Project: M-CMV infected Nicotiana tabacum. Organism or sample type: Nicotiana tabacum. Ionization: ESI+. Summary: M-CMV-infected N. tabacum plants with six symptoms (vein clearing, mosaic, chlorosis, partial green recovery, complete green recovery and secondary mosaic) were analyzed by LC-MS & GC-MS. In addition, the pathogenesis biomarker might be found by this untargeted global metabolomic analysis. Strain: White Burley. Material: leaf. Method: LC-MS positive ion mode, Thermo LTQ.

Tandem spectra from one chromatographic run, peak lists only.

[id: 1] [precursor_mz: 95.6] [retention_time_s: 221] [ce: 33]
 Product m/z    abundance
        95.0           66
        95.9          100

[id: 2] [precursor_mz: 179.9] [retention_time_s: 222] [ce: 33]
 Product m/z    abundance
       131.9           34
       133.0          100
       133.9           36
       147.0            2
       148.1            1
       151.1            7
       152.0            2
       160.0            2
       161.0            7
       161.9            4
       163.0           28
       180.0            1

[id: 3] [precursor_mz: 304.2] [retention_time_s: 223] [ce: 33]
 Product m/z    abundance
       111.1            1
       199.0           16
       272.1            1
       285.5            5
       286.9          100

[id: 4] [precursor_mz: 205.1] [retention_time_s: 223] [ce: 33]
 Product m/z    abundance
        86.9            1
       148.9            8
       158.9            1
       169.1           12
       170.0           30
       173.1            2
       174.1            2
       186.0           54
       187.1          100
       187.9            9

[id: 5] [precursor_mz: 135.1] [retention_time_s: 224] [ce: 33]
 Product m/z    abundance
        73.9            1
        88.9           45
       105.0            1
       106.9            2
       116.0            1
       117.0            2
       134.9          100

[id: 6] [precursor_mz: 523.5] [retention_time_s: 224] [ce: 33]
 Product m/z    abundance
       192.1           12
       193.1            7
       227.2            4
       255.3            2
       311.3            2
       313.3            3
       324.1            3
       325.3            3
       328.5            4
       329.3          100
       330.3           29
       331.3            9
       458.3            3
       459.3            3
       503.4           15
       504.4           38
       505.4           30
       506.4           10

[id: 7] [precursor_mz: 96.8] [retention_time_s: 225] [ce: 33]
 Product m/z    abundance
        69.0            1
        96.8          100

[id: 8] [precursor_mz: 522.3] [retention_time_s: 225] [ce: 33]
 Product m/z    abundance
       164.1            3
       192.1           15
       193.0            5
       227.2            5
       255.2            3
       311.3            3
       313.3            3
       324.4            3
       325.5            4
       328.3           12
       329.3          100
       330.3           18
       331.3            6
       457.5            3
       458.4            4
       503.5           23
       504.5           47
       505.5           17

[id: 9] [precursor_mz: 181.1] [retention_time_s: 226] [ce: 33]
 Product m/z    abundance
       132.1            6
       133.1           65
       134.0          100
       135.1           26
       136.1            2
       148.9            5
       160.9            2
       162.0            5
       163.1           20
       164.1            3

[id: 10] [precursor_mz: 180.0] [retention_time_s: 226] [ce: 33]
 Product m/z    abundance
       118.9            1
       123.0            2
       132.0           25
       133.1          100
       134.0           80
       135.1           14
       137.1            2
       146.9            2
       148.0            2
       150.9            9
       152.1            3
       160.1            2
       161.0            8
       162.0           13
       163.0           83
       180.1            2

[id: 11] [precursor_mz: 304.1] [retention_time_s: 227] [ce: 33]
 Product m/z    abundance
       111.0            2
       199.0           16
       200.3            2
       260.1            1
       271.1            1
       285.3            3
       285.9            3
       286.8          100

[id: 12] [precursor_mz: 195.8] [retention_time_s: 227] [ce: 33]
 Product m/z    abundance
       134.0            2
       135.0            2
       149.0            1
       163.2           32
       164.0          100
       167.0            1
       177.0            7
       178.0            5
       178.9            3
       180.9            1
       181.8            5
